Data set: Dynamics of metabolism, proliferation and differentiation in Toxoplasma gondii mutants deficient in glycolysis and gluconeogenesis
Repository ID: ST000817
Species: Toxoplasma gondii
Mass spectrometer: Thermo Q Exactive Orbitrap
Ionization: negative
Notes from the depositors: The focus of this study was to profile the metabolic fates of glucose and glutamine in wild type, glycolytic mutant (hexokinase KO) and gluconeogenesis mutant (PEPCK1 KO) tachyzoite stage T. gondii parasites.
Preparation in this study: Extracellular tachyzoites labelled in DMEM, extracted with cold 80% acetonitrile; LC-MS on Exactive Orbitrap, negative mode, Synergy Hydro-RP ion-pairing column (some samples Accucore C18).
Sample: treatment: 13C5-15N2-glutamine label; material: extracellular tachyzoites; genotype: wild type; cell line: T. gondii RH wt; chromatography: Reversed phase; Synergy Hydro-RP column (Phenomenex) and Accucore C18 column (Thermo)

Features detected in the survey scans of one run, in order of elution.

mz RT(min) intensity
126.904 0.10 1.3e5
131.070 0.12 1.3e5
145.086 0.12 1.1e5
152.978 0.20 5.7e4
137.023 0.25 1.3e5
146.960 0.25 7.6e4
145.086 0.29 1.0e5
146.960 0.30 8.0e4
126.904 0.31 1.4e5
137.023 0.36 1.2e5
117.055 0.39 8.2e4
145.086 0.40 1.1e5
146.960 0.43 7.7e4
132.867 0.48 1.4e5
122.024 0.50 1.4e5
122.024 0.54 1.3e5
116.927 0.55 1.1e5
117.055 0.57 9.0e4
131.070 0.58 1.3e5
146.960 0.59 8.2e4
122.024 0.61 1.4e5
132.867 0.64 1.4e5
117.055 0.66 8.5e4
137.023 0.68 1.2e5
122.024 0.72 1.3e5
146.960 0.72 7.8e4
137.023 0.76 1.3e5
122.024 0.78 1.3e5
131.070 0.80 1.2e5
126.904 0.80 1.4e5
152.978 0.80 5.1e4
132.867 0.81 1.2e5
131.070 0.82 1.4e5
137.023 0.84 1.2e5
145.086 0.84 1.1e5
146.960 0.84 7.4e4
122.024 0.86 1.4e5
132.867 0.87 1.3e5
137.023 0.94 1.3e5
152.978 0.96 5.1e4
122.024 0.98 1.4e5
146.960 0.98 8.0e4
152.978 0.99 5.7e4
131.070 1.00 1.3e5
145.086 1.00 1.2e5
137.023 1.04 1.3e5
117.055 1.06 8.7e4
150.982 1.07 5.0e4
146.960 1.08 7.7e4
122.024 1.09 1.3e5
131.070 1.09 1.4e5
126.904 1.16 1.3e5
131.070 1.17 1.3e5
137.023 1.17 1.2e5
122.024 1.21 1.3e5
137.023 1.24 1.2e5
122.024 1.27 1.3e5
137.023 1.30 1.3e5
131.070 1.31 1.3e5
189.857 1.32 3.5e4
306.938 1.33 9.2e4
185.845 1.34 4.2e4
132.867 1.34 2.7e5
158.846 1.34 2.7e5
122.024 1.34 1.4e5
166.832 1.34 1.2e5
161.842 1.34 1.0e5
310.858 1.34 3.7e4
490.148 1.35 4.9e4
114.987 1.35 1.6e5
121.028 1.35 1.5e5
145.086 1.35 1.2e5
209.833 1.36 2.2e5
267.848 1.36 1.9e5
229.874 1.36 1.3e5
163.846 1.36 1.0e5
177.844 1.36 7.2e4
488.151 1.36 5.5e4
138.920 1.36 4.1e4
165.843 1.36 3.7e4
159.859 1.36 1.6e5
161.849 1.36 1.1e5
179.841 1.36 6.6e4
498.180 1.36 6.2e4
500.177 1.36 4.7e4
203.844 1.36 4.7e4
269.845 1.36 3.7e4
157.862 1.37 2.4e5
122.893 1.37 1.4e5
125.872 1.37 8.6e4
189.870 1.37 7.6e4
252.901 1.37 6.3e4
122.951 1.37 5.6e4
141.867 1.37 5.6e4
305.910 1.37 4.7e4
151.947 1.37 4.5e4
213.873 1.37 4.4e4
143.864 1.37 3.9e4
292.958 1.37 3.5e4
165.930 1.37 3.5e4
127.039 1.37 1.1e5
219.862 1.37 7.3e4
127.869 1.37 5.2e4
277.904 1.37 3.7e4
248.957 1.37 3.4e4
176.825 1.37 2.2e5
128.877 1.37 1.4e5
175.019 1.37 1.2e5
187.873 1.37 1.2e5
538.824 1.37 1.0e5
291.884 1.37 9.3e4
254.898 1.37 6.8e4
221.992 1.37 4.3e4
158.928 1.37 4.3e4
231.871 1.37 4.3e4
164.934 1.37 4.1e4
264.963 1.37 3.6e4
200.919 1.37 3.5e4
275.906 1.38 2.3e5
320.886 1.38 2.3e5
126.880 1.38 2.0e5
227.894 1.38 1.7e5
172.867 1.38 1.7e5
424.843 1.38 9.6e4
652.810 1.38 7.6e4
421.842 1.38 6.6e4
535.822 1.38 6.1e4
400.955 1.38 5.3e4
446.857 1.38 5.3e4
504.917 1.38 5.2e4
296.926 1.38 4.7e4
159.878 1.38 4.5e4
124.890 1.38 4.5e4
377.911 1.38 4.4e4
268.879 1.38 4.3e4
950.295 1.38 4.2e4
277.877 1.38 4.2e4
189.007 1.38 4.2e4
141.911 1.38 4.1e4
522.846 1.38 2.0e5
410.863 1.38 1.7e5
365.884 1.38 1.7e5
188.971 1.38 1.5e5
405.864 1.38 1.4e5
172.993 1.38 1.4e5
376.910 1.38 1.0e5
450.845 1.38 1.0e5
378.908 1.38 9.2e4
322.941 1.38 8.7e4
282.902 1.38 8.0e4
154.932 1.38 7.9e4
143.034 1.38 7.7e4
389.887 1.38 7.3e4
444.858 1.38 7.0e4
748.819 1.38 6.9e4
649.856 1.38 6.6e4
526.841 1.38 5.6e4
519.845 1.38 5.2e4
507.870 1.38 3.5e4
536.868 1.39 2.0e5
502.918 1.39 1.9e5
777.815 1.39 1.5e5
647.857 1.39 1.5e5
760.836 1.39 1.4e5
296.883 1.39 1.4e5
149.949 1.39 1.3e5
631.880 1.39 9.3e4
203.004 1.39 6.5e4
177.951 1.39 6.3e4
540.821 1.39 5.4e4
734.840 1.39 4.5e4
500.920 1.39 3.2e5
602.884 1.39 2.1e5
520.892 1.39 1.5e5
650.815 1.39 1.2e5
762.835 1.39 1.2e5
632.877 1.39 1.1e5
508.868 1.39 1.1e5
732.842 1.39 8.5e4
780.810 1.39 7.2e4
396.883 1.39 7.1e4
682.803 1.39 6.7e4
766.793 1.39 6.1e4
287.976 1.39 5.9e4
922.750 1.39 5.2e4
408.866 1.40 3.6e5
634.839 1.40 3.5e5
504.881 1.40 3.0e5
406.910 1.40 2.6e5
394.885 1.40 2.6e5
416.933 1.40 2.4e5
488.903 1.40 1.8e5
546.891 1.40 1.6e5
808.769 1.40 1.6e5
279.909 1.40 1.5e5
694.789 1.40 1.5e5
393.889 1.40 1.4e5
318.930 1.40 1.4e5
442.861 1.40 1.3e5
503.920 1.40 1.2e5
